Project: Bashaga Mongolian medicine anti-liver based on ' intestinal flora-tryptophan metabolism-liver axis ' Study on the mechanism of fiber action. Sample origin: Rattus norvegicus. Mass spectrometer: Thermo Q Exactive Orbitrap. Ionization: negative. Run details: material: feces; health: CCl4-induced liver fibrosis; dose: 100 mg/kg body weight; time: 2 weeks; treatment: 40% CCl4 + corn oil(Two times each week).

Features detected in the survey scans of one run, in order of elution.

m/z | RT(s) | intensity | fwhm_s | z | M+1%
331.1549 | 239 | 3.2e5 | 11 | - | -
373.1867 | 239 | 2.7e5 | 30 | - | -
450.2344 | 239 | 2.1e5 | 19 | - | -
433.2438 | 239 | 2.1e5 | 28 | - | -
468.2137 | 239 | 1.9e5 | 19 | - | -
371.2071 | 239 | 1.6e5 | 56 | - | -
550.2225 | 241 | 5.2e5 | 9 | - | -
375.2647 | 241 | 5.0e5 | 9 | - | -
605.2978 | 241 | 4.1e5 | 11 | - | -
424.1610 | 241 | 4.0e5 | 9 | - | -
555.2249 | 241 | 3.9e5 | 17 | - | -
456.2713 | 241 | 3.5e5 | 9 | - | -
529.2835 | 241 | 3.0e5 | 24 | - | -
555.2634 | 241 | 3.0e5 | 45 | - | -
499.2730 | 241 | 2.8e5 | 17 | - | -
632.1981 | 241 | 2.8e5 | 9 | - | -
467.0981 | 241 | 2.5e5 | 9 | - | -
401.1995 | 241 | 2.4e5 | 17 | - | -
599.2888 | 241 | 2.0e5 | 45 | - | -
601.2669 | 241 | 1.9e5 | 26 | - | -
365.1631 | 241 | 1.9e5 | 41 | - | -
553.1711 | 241 | 1.8e5 | 15 | - | -
317.1406 | 241 | 1.4e5 | 9 | - | -
375.2750 | 243 | 6.2e5 | 22 | - | -
227.0919 | 243 | 6.1e5 | 9 | - | -
443.3125 | 243 | 5.2e5 | 9 | - | -
430.2264 | 243 | 3.9e5 | 19 | - | -
363.2385 | 243 | 3.4e5 | 13 | - | -
627.2079 | 243 | 3.3e5 | 9 | - | -
549.3069 | 243 | 3.1e5 | 22 | - | -
451.2002 | 243 | 2.8e5 | 38 | - | -
228.0743 | 243 | 1.9e5 | 17 | - | -
553.3740 | 243 | 1.9e5 | 41 | - | -
671.2744 | 243 | 1.7e5 | 13 | - | -
631.2761 | 243 | 1.7e5 | 11 | - | -
519.3164 | 243 | 1.6e5 | 15 | - | -
427.1427 | 243 | 1.5e5 | 9 | - | -
517.2816 | 243 | 1.5e5 | 41 | - | -
385.1685 | 243 | 1.4e5 | 26 | - | -
521.2752 | 243 | 1.2e5 | 28 | - | -
401.2178 | 245 | 6.1e5 | 43 | - | -
483.2057 | 245 | 5.8e5 | 38 | 1 | 35
569.2790 | 245 | 5.7e5 | 19 | - | -
459.2405 | 245 | 4.5e5 | 13 | - | -
615.2438 | 245 | 4.4e5 | 17 | - | -
393.2644 | 245 | 3.5e5 | 26 | - | -
301.2017 | 245 | 3.5e5 | 13 | - | -
390.1672 | 245 | 3.0e5 | 30 | - | -
597.1969 | 245 | 2.8e5 | 19 | - | -
457.1898 | 245 | 2.4e5 | 34 | - | -
484.2553 | 245 | 2.0e5 | 41 | - | -
587.2885 | 245 | 2.0e5 | 49 | - | -
419.3125 | 245 | 1.7e5 | 15 | - | -
423.2031 | 245 | 1.3e5 | 19 | - | -
351.1117 | 247 | 6.5e5 | 9 | - | -
427.3174 | 247 | 5.2e5 | 9 | - | -
523.3273 | 247 | 4.3e5 | 88 | 1 | 41
635.2609 | 247 | 3.6e5 | 17 | - | -
309.1341 | 247 | 3.4e5 | 19 | - | -
558.3095 | 247 | 2.5e5 | 11 | - | -
377.2808 | 247 | 2.4e5 | 9 | - | -
397.2227 | 247 | 1.7e5 | 73 | - | -
459.2056 | 247 | 1.5e5 | 15 | - | -
571.2931 | 247 | 1.5e5 | 49 | - | -
532.3013 | 247 | 1.0e5 | 11 | - | -
462.2849 | 250 | 5.5e5 | 9 | - | -
316.1347 | 250 | 4.6e5 | 21 | 2 | 36
139.1116 | 250 | 3.4e5 | 11 | - | -
443.1738 | 250 | 3.4e5 | 19 | - | -
267.1236 | 250 | 3.0e5 | 9 | - | -
295.1546 | 250 | 2.9e5 | 19 | - | -
144.0443 | 250 | 2.8e5 | 11 | - | -
411.2050 | 250 | 2.7e5 | 13 | - | -
401.2538 | 250 | 2.5e5 | 15 | - | -
440.2736 | 250 | 2.4e5 | 34 | - | -
373.1304 | 250 | 2.0e5 | 41 | - | -
355.2124 | 250 | 1.7e5 | 41 | - | -
811.3150 | 250 | 1.6e5 | 11 | - | -
485.2587 | 250 | 1.5e5 | 15 | - | -
269.1756 | 250 | 1.4e5 | 15 | - | -
449.2192 | 250 | 1.4e5 | 13 | - | -
482.3202 | 252 | 6.0e5 | 30 | - | -
376.1035 | 252 | 5.4e5 | 15 | - | -
449.1846 | 252 | 4.2e5 | 11 | - | -
525.3430 | 252 | 4.1e5 | 52 | 1 | 39
393.2280 | 252 | 3.1e5 | 54 | - | -
407.2440 | 252 | 2.6e5 | 21 | - | -
547.2934 | 252 | 2.5e5 | 30 | - | -
877.3664 | 252 | 2.2e5 | 19 | - | -
597.2723 | 252 | 2.2e5 | 36 | - | -
587.3248 | 252 | 2.1e5 | 67 | - | -
481.1900 | 252 | 2.0e5 | 30 | - | -
325.1654 | 252 | 1.7e5 | 11 | - | -
427.1788 | 252 | 1.7e5 | 21 | - | -
407.2081 | 252 | 1.5e5 | 67 | - | -
423.2400 | 252 | 1.4e5 | 28 | - | -
479.2648 | 252 | 1.4e5 | 41 | - | -
839.3113 | 252 | 1.3e5 | 9 | - | -
394.2676 | 252 | 1.1e5 | 11 | - | -
543.2630 | 254 | 4.4e5 | 45 | 1 | 32
521.3118 | 254 | 4.1e5 | 58 | 1 | 33
565.2469 | 254 | 4.1e5 | 17 | - | -
239.0920 | 254 | 3.1e5 | 15 | - | -
525.2520 | 254 | 2.1e5 | 64 | - | -
515.2668 | 254 | 1.7e5 | 9 | - | -
335.1864 | 254 | 1.3e5 | 15 | - | -
511.2363 | 254 | 1.3e5 | 30 | - | -
508.2990 | 254 | 1.1e5 | 15 | - | -
491.2633 | 256 | 4.2e5 | 15 | - | -
613.2284 | 256 | 4.1e5 | 13 | - | -
459.2525 | 256 | 4.1e5 | 9 | - | -
347.1510 | 256 | 3.5e5 | 26 | - | -
399.1842 | 256 | 3.3e5 | 11 | - | -
480.2136 | 256 | 2.8e5 | 9 | - | -
213.1124 | 256 | 2.8e5 | 9 | - | -
478.3165 | 256 | 2.2e5 | 13 | - | -
809.3005 | 256 | 2.0e5 | 9 | - | -
311.1862 | 256 | 1.9e5 | 41 | - | -
419.1724 | 256 | 1.8e5 | 13 | - | -
508.2529 | 256 | 1.8e5 | 13 | - | -
561.3092 | 256 | 1.8e5 | 21 | - | -
509.2572 | 256 | 1.5e5 | 28 | - | -
471.1329 | 258 | 6.3e5 | 9 | - | -
449.2541 | 258 | 5.9e5 | 30 | 1 | 28
477.2857 | 258 | 5.8e5 | 43 | 1 | 34
351.2174 | 258 | 5.3e5 | 71 | - | -
583.2180 | 258 | 4.8e5 | 11 | - | -
471.2418 | 258 | 4.0e5 | 11 | - | -
425.2547 | 258 | 3.8e5 | 11 | - | -
585.3099 | 258 | 3.6e5 | 60 | - | -
421.2263 | 258 | 3.0e5 | 15 | - | -
541.2834 | 258 | 2.8e5 | 43 | - | -
787.5348 | 258 | 2.7e5 | 17 | - | -
539.3585 | 258 | 2.7e5 | 56 | - | -
499.2365 | 258 | 2.5e5 | 21 | - | -
542.3155 | 258 | 2.3e5 | 17 | - | -
447.2379 | 258 | 1.9e5 | 21 | - | -
461.2503 | 258 | 1.6e5 | 9 | - | -
399.2383 | 258 | 1.5e5 | 36 | - | -
309.1705 | 258 | 1.5e5 | 19 | - | -
513.2524 | 258 | 1.1e5 | 9 | - | -
401.2330 | 260 | 5.2e5 | 19 | 1 | 28
251.1284 | 260 | 5.0e5 | 9 | - | -
467.2311 | 260 | 3.8e5 | 11 | - | -
567.1867 | 260 | 2.6e5 | 11 | - | -
449.2902 | 260 | 2.5e5 | 28 | - | -
481.2802 | 260 | 2.5e5 | 21 | - | -
449.2002 | 260 | 2.3e5 | 11 | - | -
646.2134 | 260 | 2.3e5 | 9 | - | -
630.1821 | 260 | 2.0e5 | 9 | - | -
583.2575 | 260 | 2.0e5 | 47 | - | -
451.2344 | 260 | 1.8e5 | 41 | - | -
573.3092 | 260 | 1.8e5 | 30 | - | -
542.2959 | 260 | 1.5e5 | 30 | - | -
541.3741 | 260 | 1.3e5 | 45 | - | -
244.0694 | 260 | 1.1e5 | 17 | - | -
577.3030 | 260 | 1.0e5 | 11 | - | -
137.0232 | 262 | 6.3e5 | 9 | - | -
327.2175 | 262 | 6.2e5 | 41 | - | -
425.3021 | 262 | 5.9e5 | 9 | - | -
551.3585 | 262 | 5.1e5 | 28 | 1 | 38
464.2181 | 262 | 4.6e5 | 11 | - | -
520.3282 | 262 | 4.6e5 | 11 | - | -
501.2845 | 262 | 4.4e5 | 17 | 1 | 27
637.3240 | 262 | 3.8e5 | 9 | - | -
749.2812 | 262 | 3.4e5 | 9 | - | -
361.2858 | 262 | 3.3e5 | 9 | - | -
469.2633 | 262 | 3.0e5 | 19 | - | -
293.1392 | 262 | 2.9e5 | 26 | - | -
403.2157 | 262 | 2.8e5 | 9 | - | -
519.2960 | 262 | 2.6e5 | 47 | - | -
495.2597 | 262 | 2.0e5 | 9 | - | -
321.1371 | 262 | 8.1e4 | 15 | - | -
279.1599 | 265 | 6.3e5 | 11 | - | -
831.5613 | 265 | 5.5e5 | 19 | 1 | 58
429.3328 | 265 | 5.4e5 | 9 | - | -
537.1761 | 265 | 4.3e5 | 15 | - | -
467.2109 | 265 | 3.1e5 | 37 | - | -
492.3048 | 265 | 2.6e5 | 22 | - | -
578.2278 | 265 | 2.5e5 | 11 | - | -
543.2986 | 265 | 1.8e5 | 41 | - | -
553.2475 | 265 | 1.6e5 | 39 | - | -
559.2931 | 265 | 1.6e5 | 39 | - | -
569.3688 | 265 | 1.6e5 | 69 | - | -
530.3326 | 265 | 1.4e5 | 15 | - | -
467.3008 | 265 | 1.1e5 | 50 | - | -
483.2958 | 265 | 1.1e5 | 15 | - | -
517.0980 | 267 | 5.8e5 | 9 | - | -
507.2044 | 267 | 5.1e5 | 11 | - | -
550.1863 | 267 | 3.6e5 | 15 | 1 | 39
571.3256 | 267 | 2.7e5 | 17 | - | -
505.2807 | 267 | 2.3e5 | 54 | - | -
371.1893 | 267 | 2.3e5 | 11 | - | -
829.5456 | 267 | 2.2e5 | 28 | - | -
357.2278 | 267 | 1.6e5 | 52 | - | -
439.1790 | 267 | 1.5e5 | 43 | - | -
586.3597 | 267 | 1.3e5 | 52 | - | -
316.1164 | 269 | 4.8e5 | 21 | 2 | 46
539.2680 | 269 | 3.5e5 | 52 | - | -
395.2436 | 269 | 3.1e5 | 66 | - | -
609.3293 | 269 | 3.0e5 | 9 | - | -
531.2982 | 269 | 3.0e5 | 60 | - | -
193.0894 | 269 | 2.4e5 | 9 | - | -
751.2303 | 269 | 2.3e5 | 15 | - | -
245.0481 | 269 | 2.3e5 | 9 | - | -
451.2157 | 269 | 2.2e5 | 21 | - | -
379.1428 | 269 | 2.0e5 | 9 | - | -
471.2767 | 269 | 2.0e5 | 15 | - | -
333.1374 | 269 | 1.9e5 | 19 | - | -
455.2654 | 269 | 1.7e5 | 21 | - | -
349.1680 | 269 | 1.6e5 | 24 | - | -
536.2865 | 269 | 1.3e5 | 15 | - | -
431.2434 | 269 | 1.1e5 | 19 | - | -
871.5910 | 269 | 1.0e5 | 26 | - | -
347.1861 | 271 | 3.6e5 | 13 | - | -
552.3172 | 271 | 2.9e5 | 13 | - | -
462.2945 | 271 | 2.5e5 | 30 | - | -
321.1705 | 271 | 2.3e5 | 45 | - | -
524.2870 | 271 | 1.3e5 | 11 | - | -
324.1322 | 271 | 1.2e5 | 17 | - | -
749.2153 | 271 | 9.4e4 | 13 | - | -
357.0613 | 273 | 6.0e5 | 9 | - | -
473.2558 | 273 | 3.7e5 | 34 | - | -
465.2861 | 273 | 3.0e5 | 52 | - | -
506.3200 | 273 | 1.9e5 | 26 | - | -
433.2222 | 273 | 1.7e5 | 41 | - | -
428.2285 | 273 | 1.7e5 | 11 | - | -
439.2522 | 273 | 1.5e5 | 9 | - | -
529.2473 | 273 | 1.4e5 | 15 | - | -
527.3582 | 273 | 1.4e5 | 47 | - | -
177.0546 | 275 | 4.9e5 | 9 | - | -
377.1997 | 275 | 4.7e5 | 19 | 1 | 24
462.2031 | 275 | 3.5e5 | 6 | - | -
331.1218 | 275 | 3.4e5 | 11 | - | -
773.5184 | 275 | 2.9e5 | 11 | - | -
447.2751 | 275 | 2.1e5 | 15 | - | -
613.2182 | 275 | 2.1e5 | 9 | - | -
537.2370 | 275 | 2.0e5 | 15 | - | -
374.1043 | 275 | 2.0e5 | 19 | 2 | 52
445.1138 | 275 | 1.9e5 | 9 | - | -
451.3057 | 275 | 1.4e5 | 35 | - | -
425.2910 | 275 | 1.4e5 | 13 | - | -
811.5356 | 275 | 1.3e5 | 22 | - | -
415.1785 | 278 | 6.6e5 | 15 | 1 | 20
265.1442 | 278 | 6.3e5 | 9 | - | -
293.1063 | 278 | 6.3e5 | 11 | - | -
895.5914 | 278 | 5.9e5 | 11 | 1 | 58
487.3420 | 278 | 5.5e5 | 9 | - | -
227.1282 | 278 | 5.4e5 | 11 | - | -
476.2709 | 278 | 4.7e5 | 21 | - | -
371.2436 | 278 | 4.2e5 | 62 | - | -
873.6078 | 278 | 3.9e5 | 19 | 1 | 63
549.3428 | 278 | 3.6e5 | 17 | - | -
489.2859 | 278 | 3.5e5 | 58 | 1 | 44
537.2537 | 278 | 3.0e5 | 24 | - | -
596.1918 | 278 | 2.1e5 | 9 | - | -
508.3354 | 278 | 1.8e5 | 37 | - | -
435.2866 | 278 | 1.6e5 | 13 | - | -
374.1718 | 278 | 1.5e5 | 24 | - | -
441.1944 | 278 | 1.4e5 | 19 | - | -
367.1776 | 278 | 1.1e5 | 15 | - | -
473.2751 | 278 | 7.2e4 | 24 | - | -
528.3173 | 280 | 5.3e5 | 19 | 1 | 37
533.3111 | 280 | 3.8e5 | 47 | 1 | 31
550.3005 | 280 | 2.7e5 | 19 | - | -
615.2823 | 280 | 2.6e5 | 13 | - | -
426.2129 | 280 | 2.5e5 | 9 | - | -
431.2061 | 280 | 2.2e5 | 13 | - | -
909.6081 | 280 | 1.9e5 | 9 | - | -
617.2989 | 280 | 1.6e5 | 17 | - | -
510.3511 | 280 | 1.3e5 | 15 | - | -
893.5766 | 280 | 1.2e5 | 11 | - | -
611.2111 | 280 | 9.8e4 | 11 | - | -
551.2323 | 280 | 6.0e4 | 24 | - | -
468.2582 | 282 | 2.8e5 | 9 | - | -
403.2691 | 282 | 1.5e5 | 11 | - | -
499.2368 | 282 | 1.4e5 | 22 | - | -
373.1686 | 284 | 6.1e5 | 19 | - | -
379.2486 | 284 | 5.0e5 | 9 | - | -
419.2799 | 284 | 3.7e5 | 26 | 1 | 21
554.3228 | 284 | 3.2e5 | 13 | - | -
547.2941 | 284 | 2.9e5 | 13 | - | -
525.2886 | 284 | 2.5e5 | 19 | - | -
417.2642 | 284 | 1.9e5 | 54 | - | -
437.3021 | 284 | 1.9e5 | 9 | - | -
277.1442 | 284 | 1.6e5 | 9 | - | -
481.2264 | 284 | 1.1e5 | 11 | - | -
468.2139 | 284 | 7.3e4 | 19 | - | -
503.2649 | 284 | 6.8e4 | 21 | - | -
459.2749 | 286 | 4.7e5 | 13 | 1 | 32
542.3153 | 286 | 4.0e5 | 11 | - | -
426.2395 | 286 | 2.9e5 | 9 | - | -
449.3271 | 286 | 2.8e5 | 15 | - | -
559.3071 | 286 | 2.6e5 | 11 | - | -
362.1168 | 286 | 1.5e5 | 11 | - | -
540.2714 | 286 | 1.1e5 | 30 | - | -
117.9273 | 286 | 1.0e5 | 24 | - | -
391.2125 | 286 | 9.7e4 | 39 | - | -
581.2021 | 286 | 8.1e4 | 13 | - | -
523.2361 | 286 | 7.4e4 | 22 | - | -
313.1221 | 286 | 6.5e4 | 9 | - | -
369.0909 | 288 | 4.9e5 | 9 | - | -
588.3145 | 288 | 4.9e5 | 6 | - | -
535.2730 | 288 | 4.5e5 | 15 | 1 | 21
279.6140 | 288 | 4.4e5 | 19 | - | -
571.3258 | 288 | 3.4e5 | 11 | - | -
429.2641 | 288 | 3.1e5 | 9 | - | -
316.1347 | 288 | 2.4e5 | 28 | 2 | 39
482.2872 | 288 | 2.2e5 | 9 | - | -
669.2587 | 288 | 1.6e5 | 17 | - | -
375.2172 | 288 | 1.5e5 | 13 | - | -
381.1739 | 288 | 1.3e5 | 13 | - | -
457.2605 | 288 | 1.1e5 | 13 | - | -
216.0125 | 288 | 9.0e4 | 39 | - | -
499.2720 | 288 | 8.3e4 | 39 | - | -
649.2665 | 288 | 7.5e4 | 13 | - | -
497.2571 | 288 | 6.4e4 | 13 | - | -
526.2473 | 290 | 4.6e5 | 9 | - | -
543.3130 | 290 | 4.0e5 | 11 | 1 | 42
251.1261 | 290 | 3.0e5 | 9 | - | -
393.2643 | 290 | 3.0e5 | 13 | - | -
675.3063 | 290 | 2.8e5 | 15 | 1 | 41
693.2569 | 290 | 1.9e5 | 9 | - | -
212.8839 | 290 | 1.6e5 | 17 | - | -
685.2535 | 290 | 1.5e5 | 26 | - | -
359.2801 | 290 | 1.5e5 | 11 | - | -
394.2439 | 290 | 1.3e5 | 9 | - | -
211.1332 | 290 | 1.3e5 | 9 | - | -
552.3178 | 293 | 6.3e5 | 9 | - | -
535.3633 | 293 | 6.1e5 | 11 | 1 | 36
462.3219 | 293 | 4.2e5 | 13 | 1 | 31
335.2226 | 293 | 3.8e5 | 13 | - | -
253.1441 | 293 | 3.0e5 | 33 | - | -
333.2069 | 293 | 2.3e5 | 9 | - | -
299.1862 | 293 | 2.2e5 | 13 | - | -
224.8028 | 293 | 2.2e5 | 65 | - | -
226.8006 | 293 | 1.7e5 | 45 | - | -
497.2938 | 293 | 1.5e5 | 13 | - | -
136.8617 | 293 | 1.3e5 | 24 | - | -
513.2524 | 293 | 1.2e5 | 9 | - | -
139.8715 | 293 | 1.2e5 | 41 | - | -
593.3338 | 293 | 1.1e5 | 19 | - | -
355.2123 | 293 | 1.1e5 | 20 | - | -
327.1809 | 293 | 1.0e5 | 9 | - | -
309.1270 | 293 | 9.3e4 | 30 | - | -
586.3187 | 293 | 9.0e4 | 15 | - | -
553.2103 | 295 | 4.3e5 | 11 | - | -
325.2017 | 295 | 3.4e5 | 30 | - | -
479.0979 | 295 | 2.6e5 | 9 | - | -
385.1324 | 295 | 2.2e5 | 9 | - | -
287.0921 | 295 | 1.7e5 | 9 | - | -
557.3128 | 295 | 1.4e5 | 26 | - | -
451.2158 | 295 | 1.2e5 | 9 | - | -
559.3483 | 295 | 9.8e4 | 17 | - | -
299.1649 | 295 | 8.4e4 | 15 | - | -
161.8746 | 295 | 7.3e4 | 26 | - | -
580.3119 | 297 | 2.0e5 | 15 | - | -
361.2020 | 297 | 2.0e5 | 15 | - | -
369.1373 | 297 | 1.8e5 | 15 | - | -
837.5483 | 297 | 1.7e5 | 9 | - | -
324.1895 | 297 | 1.5e5 | 11 | - | -
549.2881 | 297 | 1.5e5 | 11 | - | -
569.2777 | 297 | 1.0e5 | 35 | - | -
425.2908 | 297 | 7.8e4 | 11 | - | -
387.1456 | 297 | 6.9e4 | 11 | - | -
551.3032 | 299 | 4.9e5 | 22 | - | -
439.2518 | 299 | 3.5e5 | 11 | 1 | 20
391.2487 | 299 | 3.4e5 | 9 | - | -
443.2565 | 299 | 2.1e5 | 11 | - | -
449.2002 | 299 | 1.5e5 | 22 | - | -
547.3266 | 299 | 1.3e5 | 11 | - | -
237.1128 | 299 | 1.1e5 | 9 | - | -
510.2524 | 299 | 1.0e5 | 9 | - | -
297.1704 | 299 | 8.8e4 | 17 | - | -
280.6216 | 299 | 8.2e4 | 13 | - | -
413.1999 | 299 | 8.0e4 | 15 | - | -
666.2563 | 299 | 7.9e4 | 20 | - | -
158.9774 | 299 | 5.7e4 | 24 | - | -
492.2593 | 301 | 4.7e5 | 11 | - | -
349.2381 | 301 | 4.0e5 | 9 | - | -
611.3445 | 301 | 2.1e5 | 24 | 1 | 40
337.2019 | 301 | 1.9e5 | 13 | - | -
470.2749 | 301 | 1.7e5 | 13 | - | -
293.1392 | 301 | 1.5e5 | 9 | - | -
240.9017 | 301 | 1.2e5 | 17 | - | -
257.8189 | 301 | 8.4e4 | 17 | - | -
385.1682 | 301 | 8.2e4 | 17 | - | -
566.3327 | 304 | 5.0e5 | 9 | - | -
285.2069 | 304 | 4.6e5 | 9 | - | -
361.2384 | 304 | 3.5e5 | 9 | - | -
478.3256 | 304 | 3.0e5 | 45 | - | -
433.2954 | 304 | 1.8e5 | 17 | - | -
331.1556 | 304 | 1.5e5 | 11 | - | -
224.8263 | 304 | 1.4e5 | 22 | - | -
549.2521 | 304 | 1.3e5 | 26 | - | -
208.9356 | 304 | 8.3e4 | 17 | - | -
235.9255 | 304 | 6.9e4 | 41 | - | -
441.2643 | 304 | 6.5e4 | 17 | - | -
243.8988 | 306 | 5.3e5 | 22 | - | -
323.1532 | 306 | 4.7e5 | 11 | - | -
